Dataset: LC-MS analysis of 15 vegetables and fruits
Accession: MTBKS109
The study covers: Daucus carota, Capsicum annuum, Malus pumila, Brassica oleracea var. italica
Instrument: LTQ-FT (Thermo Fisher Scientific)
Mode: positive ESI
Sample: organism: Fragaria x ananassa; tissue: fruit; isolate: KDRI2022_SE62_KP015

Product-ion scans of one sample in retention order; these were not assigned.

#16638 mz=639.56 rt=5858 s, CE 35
```
204.94 : 0.126
221.17 : 0.067
319.22 : 0.172
369.13 : 0.063
371.29 : 0.232
386.78 : 0.122
387.39 : 0.224
389.30 : 1.000
405.33 : 0.073
406.96 : 0.707
593.36 : 0.073
611.61 : 0.181
620.91 : 0.119
621.60 : 0.725
```

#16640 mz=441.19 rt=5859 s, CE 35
```
147.06 : 0.145
279.20 : 0.166
287.08 : 0.196
305.36 : 0.163
329.23 : 0.220
353.34 : 0.205
367.17 : 0.251
367.94 : 1.000
381.20 : 0.198
385.96 : 0.220
395.39 : 0.304
397.42 : 0.254
409.40 : 0.170
423.45 : 0.471
```

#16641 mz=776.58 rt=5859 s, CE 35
```
256.95 : 0.044
264.86 : 0.052
293.48 : 0.035
301.24 : 0.082
367.58 : 0.044
397.16 : 0.049
415.17 : 0.040
591.26 : 0.100
655.25 : 0.081
727.26 : 0.037
757.50 : 0.049
758.78 : 0.162
759.48 : 1.000
```

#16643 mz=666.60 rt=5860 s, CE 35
```
396.68 : 0.251
397.49 : 0.256
499.44 : 0.163
519.38 : 0.169
523.19 : 0.176
537.83 : 0.234
563.24 : 0.172
599.56 : 0.179
602.50 : 0.168
617.38 : 0.280
629.69 : 0.185
635.36 : 0.219
648.46 : 1.000
649.44 : 0.421
```

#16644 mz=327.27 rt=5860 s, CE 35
```
129.89 : 0.031
143.03 : 0.039
214.10 : 0.041
228.22 : 0.058
249.12 : 0.037
250.20 : 0.060
282.26 : 0.051
310.14 : 1.000
```

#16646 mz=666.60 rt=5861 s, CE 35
```
305.34 : 0.138
389.37 : 0.132
475.56 : 0.159
535.38 : 0.122
557.68 : 0.141
559.44 : 0.173
605.46 : 0.124
611.75 : 0.129
618.26 : 0.139
621.19 : 0.196
631.42 : 0.265
635.47 : 0.147
649.58 : 1.000
650.66 : 0.124
```

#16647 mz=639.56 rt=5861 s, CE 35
```
333.52 : 0.319
370.25 : 0.202
371.27 : 0.280
372.33 : 0.201
387.06 : 0.212
388.71 : 0.429
389.46 : 0.339
390.33 : 0.554
407.15 : 0.333
407.83 : 0.275
611.45 : 0.214
612.72 : 0.266
621.64 : 0.274
622.45 : 1.000
```

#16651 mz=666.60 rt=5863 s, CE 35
```
329.27 : 0.196
366.99 : 0.237
464.47 : 0.220
478.38 : 0.183
509.17 : 0.293
536.38 : 0.201
553.37 : 0.195
563.19 : 0.240
580.28 : 0.286
589.35 : 0.201
610.44 : 0.185
635.35 : 0.362
648.91 : 1.000
649.64 : 0.371
```

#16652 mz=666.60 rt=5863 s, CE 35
```
311.43 : 0.372
363.37 : 0.312
377.62 : 0.381
395.40 : 0.501
417.38 : 0.314
439.14 : 0.311
579.22 : 0.410
614.74 : 0.338
621.79 : 0.314
631.62 : 0.461
637.68 : 0.880
649.12 : 1.000
649.80 : 0.479
650.48 : 0.431
```

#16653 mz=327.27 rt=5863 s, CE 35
```
128.94 : 0.037
214.16 : 0.047
228.08 : 0.054
250.23 : 0.052
282.22 : 0.074
292.19 : 0.057
310.14 : 1.000
```

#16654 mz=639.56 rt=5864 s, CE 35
```
333.36 : 0.281
371.35 : 0.398
372.35 : 0.303
387.33 : 0.140
389.40 : 0.726
390.28 : 0.752
406.95 : 0.485
407.93 : 0.415
555.50 : 0.140
594.55 : 0.127
611.52 : 0.393
621.44 : 0.535
622.54 : 1.000
623.43 : 0.198
```

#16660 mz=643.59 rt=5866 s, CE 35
```
309.22 : 0.066
332.98 : 0.091
335.40 : 1.000
336.48 : 0.191
362.51 : 0.080
509.36 : 0.079
569.58 : 0.072
585.54 : 0.061
597.41 : 0.058
598.20 : 0.056
607.43 : 0.076
625.21 : 0.294
625.87 : 0.070
643.53 : 0.076
```

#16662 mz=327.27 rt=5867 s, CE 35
```
128.85 : 0.040
213.21 : 0.031
214.23 : 0.049
228.07 : 0.047
249.26 : 0.044
250.14 : 0.054
282.28 : 0.069
292.25 : 0.030
309.20 : 0.039
310.22 : 1.000
```

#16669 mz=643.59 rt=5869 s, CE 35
```
274.92 : 0.058
308.53 : 0.068
335.41 : 1.000
336.40 : 0.266
390.11 : 0.052
493.13 : 0.057
541.31 : 0.075
555.65 : 0.124
576.27 : 0.065
607.61 : 0.110
624.40 : 0.154
625.50 : 0.421
626.40 : 0.060
643.84 : 0.086
```

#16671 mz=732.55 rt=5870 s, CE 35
```
256.73 : 0.050
265.04 : 0.050
301.08 : 0.075
309.05 : 0.034
344.95 : 0.034
353.17 : 0.058
355.34 : 0.034
547.19 : 0.093
611.37 : 0.068
627.08 : 0.037
670.96 : 0.041
713.50 : 0.058
714.62 : 0.128
715.33 : 1.000
```

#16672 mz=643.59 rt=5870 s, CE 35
```
225.34 : 0.170
307.43 : 0.192
321.22 : 0.159
327.57 : 0.190
335.39 : 1.000
336.38 : 0.395
447.23 : 0.127
459.20 : 0.577
567.24 : 0.124
577.41 : 0.259
586.68 : 0.154
597.97 : 0.230
626.35 : 0.650
627.35 : 0.874
```

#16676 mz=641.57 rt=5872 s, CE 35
```
309.46 : 0.072
319.36 : 0.045
335.42 : 1.000
336.42 : 0.299
338.69 : 0.049
381.11 : 0.034
393.29 : 0.030
443.24 : 0.040
521.59 : 0.038
567.67 : 0.036
585.52 : 0.048
601.62 : 0.043
625.28 : 0.240
```

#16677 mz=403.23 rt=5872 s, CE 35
```
134.83 : 0.033
150.91 : 0.040
152.95 : 0.113
212.94 : 0.064
216.99 : 0.062
268.88 : 0.036
272.93 : 0.165
328.78 : 1.000
361.16 : 0.089
384.38 : 0.049
385.47 : 0.075
386.91 : 0.035
```

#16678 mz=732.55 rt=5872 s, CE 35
```
257.04 : 0.042
300.99 : 0.098
397.18 : 0.032
451.38 : 0.038
547.43 : 0.072
713.62 : 0.072
714.77 : 0.145
715.43 : 1.000
```

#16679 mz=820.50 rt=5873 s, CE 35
```
329.34 : 0.167
372.96 : 0.042
477.13 : 0.065
504.21 : 0.056
520.70 : 0.037
549.12 : 0.049
567.25 : 0.034
608.53 : 0.033
699.21 : 0.680
715.20 : 0.078
734.80 : 0.047
802.74 : 0.262
803.39 : 1.000
```

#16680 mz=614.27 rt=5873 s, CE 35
```
305.27 : 0.101
307.22 : 0.113
308.54 : 0.118
396.18 : 0.117
415.32 : 0.243
551.62 : 0.100
560.26 : 0.098
572.19 : 0.395
573.28 : 0.121
578.84 : 0.101
586.93 : 0.094
595.76 : 0.335
596.73 : 0.146
597.39 : 1.000
```

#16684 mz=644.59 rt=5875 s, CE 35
```
237.27 : 0.248
309.60 : 0.354
335.40 : 0.537
336.42 : 0.349
419.49 : 0.438
433.36 : 0.217
459.21 : 0.626
577.13 : 0.360
600.31 : 0.198
603.26 : 0.211
609.25 : 0.567
626.49 : 1.000
627.35 : 0.252
644.86 : 0.242
```

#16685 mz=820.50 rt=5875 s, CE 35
```
253.28 : 0.037
329.21 : 0.061
401.06 : 0.042
419.27 : 0.039
436.45 : 0.038
477.17 : 0.091
521.47 : 0.036
595.36 : 0.090
655.35 : 0.053
699.19 : 0.820
715.01 : 0.046
763.65 : 0.033
801.42 : 0.065
803.20 : 1.000
```

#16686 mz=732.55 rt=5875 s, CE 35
```
257.07 : 0.073
301.04 : 0.054
309.25 : 0.047
353.18 : 0.059
379.06 : 0.050
397.33 : 0.051
477.03 : 0.039
547.34 : 0.106
627.01 : 0.050
671.61 : 0.044
695.70 : 0.037
713.64 : 0.072
714.85 : 0.216
715.45 : 1.000
```

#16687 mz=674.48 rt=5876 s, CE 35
```
195.96 : 0.305
287.02 : 0.310
323.29 : 0.334
365.44 : 0.585
418.96 : 0.314
500.67 : 0.375
510.21 : 0.320
627.87 : 0.337
630.43 : 0.342
637.89 : 0.381
655.66 : 0.499
656.57 : 1.000
657.21 : 0.530
674.78 : 0.331
```

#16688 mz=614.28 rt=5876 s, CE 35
```
221.26 : 0.090
305.51 : 0.119
307.15 : 0.123
309.12 : 0.118
520.87 : 0.143
551.19 : 0.226
564.81 : 0.160
567.43 : 0.205
572.21 : 0.252
573.17 : 0.262
586.35 : 0.125
595.58 : 0.217
596.55 : 0.242
597.38 : 1.000
```

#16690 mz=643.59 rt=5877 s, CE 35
```
210.16 : 0.367
335.66 : 0.469
336.39 : 0.661
459.39 : 0.419
547.28 : 0.336
581.24 : 0.294
584.39 : 0.369
585.87 : 0.595
586.92 : 0.475
599.88 : 0.622
601.09 : 0.513
602.96 : 0.535
626.27 : 1.000
627.11 : 0.763
```

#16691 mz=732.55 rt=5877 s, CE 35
```
256.97 : 0.071
265.12 : 0.070
301.02 : 0.102
441.08 : 0.063
547.36 : 0.051
627.33 : 0.035
696.95 : 0.040
714.76 : 0.078
715.36 : 1.000
716.44 : 0.288
```

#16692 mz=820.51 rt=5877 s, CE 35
```
311.04 : 0.033
329.30 : 0.145
352.97 : 0.041
354.74 : 0.032
373.26 : 0.042
463.06 : 0.044
477.25 : 0.078
595.35 : 0.092
699.18 : 0.580
760.31 : 0.040
792.78 : 0.056
801.50 : 0.061
803.25 : 1.000
803.87 : 0.038
```

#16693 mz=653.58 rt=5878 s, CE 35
```
200.93 : 0.049
215.07 : 0.042
219.11 : 0.036
323.23 : 0.067
383.31 : 0.159
387.14 : 0.113
389.27 : 0.044
401.26 : 0.048
403.33 : 0.066
406.78 : 0.052
439.24 : 0.042
599.46 : 0.053
617.42 : 0.036
635.54 : 1.000
```

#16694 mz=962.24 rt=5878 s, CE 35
```
351.33 : 0.500
365.38 : 0.594
416.00 : 0.501
615.22 : 0.589
699.17 : 1.000
713.59 : 0.615
734.59 : 0.453
757.44 : 0.789
769.65 : 0.812
774.01 : 0.629
841.82 : 0.755
883.89 : 0.851
915.52 : 0.521
943.60 : 0.725
```

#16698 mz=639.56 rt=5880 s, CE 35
```
205.05 : 0.076
249.23 : 0.072
303.29 : 0.071
369.30 : 0.151
371.29 : 0.285
387.16 : 0.385
389.27 : 1.000
406.88 : 0.630
576.64 : 0.066
579.45 : 0.110
593.27 : 0.074
611.50 : 0.291
620.76 : 0.066
621.47 : 0.862
```

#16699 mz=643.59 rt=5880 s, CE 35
```
284.05 : 0.110
286.90 : 0.137
335.40 : 0.457
336.38 : 0.330
337.49 : 0.170
439.20 : 0.128
459.36 : 0.599
523.21 : 0.114
576.86 : 0.228
581.40 : 0.108
595.08 : 0.110
598.27 : 0.224
626.78 : 1.000
627.70 : 0.130
```

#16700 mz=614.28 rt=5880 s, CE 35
```
223.15 : 0.073
265.27 : 0.081
306.33 : 0.091
307.30 : 0.314
308.61 : 0.074
309.49 : 0.073
415.22 : 0.177
555.11 : 0.090
572.28 : 0.245
578.81 : 0.115
582.60 : 0.109
586.46 : 0.093
595.95 : 0.273
597.29 : 1.000
```

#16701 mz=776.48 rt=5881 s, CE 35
```
373.20 : 0.046
477.17 : 0.057
522.46 : 0.035
523.29 : 0.043
551.19 : 0.050
611.25 : 0.039
655.22 : 0.617
704.68 : 0.032
757.75 : 0.047
759.23 : 1.000
```

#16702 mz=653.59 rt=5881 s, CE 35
```
214.93 : 0.048
265.07 : 0.044
327.23 : 0.037
383.29 : 0.141
387.35 : 0.045
389.15 : 0.039
401.20 : 0.057
403.37 : 0.194
607.50 : 0.036
617.62 : 0.054
618.35 : 0.043
619.46 : 0.059
635.56 : 1.000
636.47 : 0.040
```

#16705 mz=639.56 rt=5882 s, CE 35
```
305.36 : 0.066
345.28 : 0.072
369.24 : 0.153
371.29 : 0.260
373.47 : 0.080
386.96 : 0.243
387.64 : 0.104
389.21 : 1.000
406.49 : 0.163
407.14 : 0.397
603.38 : 0.106
611.43 : 0.365
621.50 : 0.896
622.48 : 0.067
```

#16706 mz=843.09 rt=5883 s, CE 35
```
255.42 : 0.413
347.38 : 0.733
386.59 : 0.527
492.77 : 0.440
571.49 : 1.000
593.73 : 0.701
656.50 : 0.487
738.95 : 0.417
759.50 : 0.515
777.69 : 0.450
783.68 : 0.431
807.11 : 0.413
824.37 : 0.692
825.82 : 0.518
```

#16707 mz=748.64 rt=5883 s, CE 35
```
282.96 : 0.433
521.66 : 0.269
523.14 : 0.199
526.10 : 0.225
576.80 : 0.182
591.44 : 0.157
685.46 : 0.172
689.83 : 0.215
712.16 : 0.200
712.79 : 0.209
713.83 : 0.233
717.37 : 0.226
730.57 : 1.000
731.49 : 0.240
```

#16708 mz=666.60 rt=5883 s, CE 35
```
280.08 : 0.303
311.31 : 0.259
502.15 : 0.274
578.40 : 0.298
579.71 : 0.311
583.99 : 0.268
609.76 : 0.266
615.30 : 0.281
623.22 : 0.494
633.40 : 0.415
641.33 : 0.300
650.02 : 0.696
650.68 : 1.000
651.30 : 0.337
```

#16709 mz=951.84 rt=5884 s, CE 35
```
431.32 : 0.051
433.28 : 0.042
567.50 : 0.054
615.81 : 0.052
697.44 : 0.241
701.26 : 0.048
877.52 : 0.036
907.78 : 0.036
934.77 : 0.064
935.75 : 1.000
```

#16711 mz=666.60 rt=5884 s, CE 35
```
235.00 : 0.390
314.42 : 0.411
393.02 : 0.394
394.23 : 0.391
432.27 : 0.385
536.19 : 0.486
562.48 : 0.471
581.88 : 0.791
603.50 : 0.437
613.18 : 0.410
620.70 : 0.585
648.15 : 1.000
648.94 : 0.379
649.83 : 0.572
```

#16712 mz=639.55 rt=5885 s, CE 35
```
201.02 : 0.099
369.22 : 0.228
371.29 : 0.282
373.32 : 0.082
387.24 : 0.221
389.27 : 0.873
402.77 : 0.077
407.04 : 0.767
509.44 : 0.081
551.46 : 0.104
592.86 : 0.080
611.62 : 0.286
621.47 : 1.000
639.39 : 0.080
```

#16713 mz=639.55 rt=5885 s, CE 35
```
305.33 : 0.168
333.44 : 0.269
371.19 : 0.580
388.43 : 0.354
389.29 : 0.975
390.38 : 1.000
406.88 : 0.374
407.95 : 0.620
430.61 : 0.162
594.53 : 0.348
611.49 : 0.352
612.54 : 0.506
621.60 : 0.517
622.37 : 0.771
```

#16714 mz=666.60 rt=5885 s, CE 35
```
310.36 : 0.196
478.04 : 0.253
503.05 : 0.303
587.41 : 0.244
601.59 : 0.239
605.25 : 0.195
614.90 : 0.210
619.22 : 0.500
632.37 : 0.372
633.43 : 0.360
636.78 : 0.359
650.29 : 1.000
651.13 : 0.339
651.90 : 0.224
```

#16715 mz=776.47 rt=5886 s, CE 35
```
297.16 : 0.036
373.22 : 0.076
476.93 : 0.031
521.29 : 0.032
551.13 : 0.045
611.17 : 0.038
655.24 : 0.801
671.13 : 0.041
715.06 : 0.032
716.15 : 0.032
740.94 : 0.052
758.62 : 0.179
759.30 : 1.000
```

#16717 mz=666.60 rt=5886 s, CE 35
```
224.10 : 0.336
336.27 : 0.501
351.55 : 0.399
377.31 : 0.513
406.17 : 0.367
521.43 : 0.318
534.37 : 0.403
583.26 : 0.759
609.44 : 0.592
616.47 : 0.426
617.60 : 0.378
634.59 : 0.710
648.21 : 0.589
649.58 : 1.000
```

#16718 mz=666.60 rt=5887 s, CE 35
```
311.30 : 0.148
340.76 : 0.160
370.39 : 0.180
415.34 : 0.157
427.22 : 0.156
547.23 : 0.246
565.30 : 0.238
593.27 : 0.138
603.32 : 0.136
609.23 : 0.236
631.97 : 0.214
648.41 : 0.151
649.28 : 1.000
650.06 : 0.392
```

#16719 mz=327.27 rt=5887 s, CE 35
```
129.00 : 0.032
214.13 : 0.058
228.13 : 0.052
249.22 : 0.046
250.24 : 0.083
282.37 : 0.195
292.25 : 0.047
309.40 : 0.099
310.25 : 1.000
```

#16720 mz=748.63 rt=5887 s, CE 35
```
315.19 : 0.305
329.44 : 0.316
381.23 : 0.309
382.43 : 0.321
448.64 : 0.399
539.37 : 0.312
547.41 : 0.310
587.20 : 0.295
602.21 : 0.458
664.40 : 1.000
685.48 : 0.635
712.01 : 0.393
717.61 : 0.415
730.66 : 0.697
```

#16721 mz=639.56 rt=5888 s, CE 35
```
333.44 : 0.189
371.30 : 0.325
372.31 : 0.132
387.03 : 0.167
389.25 : 0.402
390.36 : 0.529
406.06 : 0.146
406.82 : 0.163
407.99 : 0.447
594.60 : 0.137
612.69 : 0.140
621.40 : 0.310
622.52 : 1.000
623.32 : 0.297
```

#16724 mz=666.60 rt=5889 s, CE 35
```
290.33 : 0.098
342.11 : 0.142
578.53 : 0.157
599.30 : 0.235
603.37 : 0.181
605.64 : 0.141
607.65 : 0.109
617.16 : 0.196
630.21 : 0.107
630.89 : 0.136
632.39 : 0.159
635.21 : 0.124
648.21 : 1.000
649.31 : 0.267
```

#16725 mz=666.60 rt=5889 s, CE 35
```
267.28 : 0.170
312.32 : 0.114
337.08 : 0.161
445.05 : 0.110
477.21 : 0.169
505.35 : 0.116
597.16 : 0.162
599.74 : 0.162
621.26 : 0.111
628.71 : 0.147
635.44 : 0.125
636.19 : 0.117
649.56 : 1.000
650.51 : 0.113
```

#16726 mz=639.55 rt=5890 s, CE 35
```
282.30 : 0.180
333.55 : 0.321
372.35 : 0.180
388.21 : 0.416
389.19 : 1.000
390.30 : 0.695
406.75 : 0.387
407.95 : 0.430
605.22 : 0.176
611.49 : 0.211
612.55 : 0.201
621.85 : 0.979
622.59 : 0.389
623.45 : 0.197
```

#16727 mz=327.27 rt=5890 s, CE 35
```
96.85 : 0.030
111.04 : 0.031
213.05 : 0.032
214.17 : 0.046
228.07 : 0.041
250.26 : 0.064
282.21 : 0.145
292.14 : 0.046
310.20 : 1.000
```

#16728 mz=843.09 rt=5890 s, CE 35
```
329.30 : 0.320
363.39 : 0.482
464.61 : 0.244
501.41 : 0.323
552.51 : 0.223
599.46 : 0.216
609.47 : 0.308
634.49 : 0.349
672.72 : 0.340
686.67 : 0.276
696.61 : 0.284
744.02 : 0.273
824.43 : 1.000
826.01 : 0.934
```

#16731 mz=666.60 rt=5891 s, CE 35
```
211.34 : 0.271
261.47 : 0.223
316.93 : 0.172
407.42 : 0.385
437.37 : 0.213
523.30 : 0.182
563.44 : 0.239
578.88 : 0.216
579.72 : 0.439
593.38 : 0.210
607.44 : 0.237
631.26 : 0.445
635.15 : 0.530
649.50 : 1.000
```

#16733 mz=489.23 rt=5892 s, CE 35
```
185.04 : 0.347
208.88 : 0.283
229.16 : 0.542
247.11 : 0.151
263.08 : 0.205
265.03 : 0.210
293.09 : 0.641
369.01 : 0.633
383.13 : 1.000
385.36 : 0.153
401.28 : 0.165
457.36 : 0.340
471.36 : 0.910
473.17 : 0.160
```

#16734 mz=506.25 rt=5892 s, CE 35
```
283.93 : 0.224
287.02 : 0.260
348.26 : 0.190
376.00 : 0.348
380.39 : 0.269
421.89 : 0.530
446.51 : 0.200
448.49 : 0.244
469.57 : 0.703
470.47 : 0.465
478.45 : 0.183
487.31 : 0.455
488.55 : 1.000
506.57 : 0.538
```

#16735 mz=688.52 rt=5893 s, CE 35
```
257.09 : 0.056
265.08 : 0.045
266.96 : 0.036
300.96 : 0.111
357.05 : 0.037
373.09 : 0.040
503.35 : 0.085
625.16 : 0.032
627.41 : 0.085
628.44 : 0.034
652.79 : 0.039
669.43 : 0.047
670.60 : 0.083
671.24 : 1.000
```
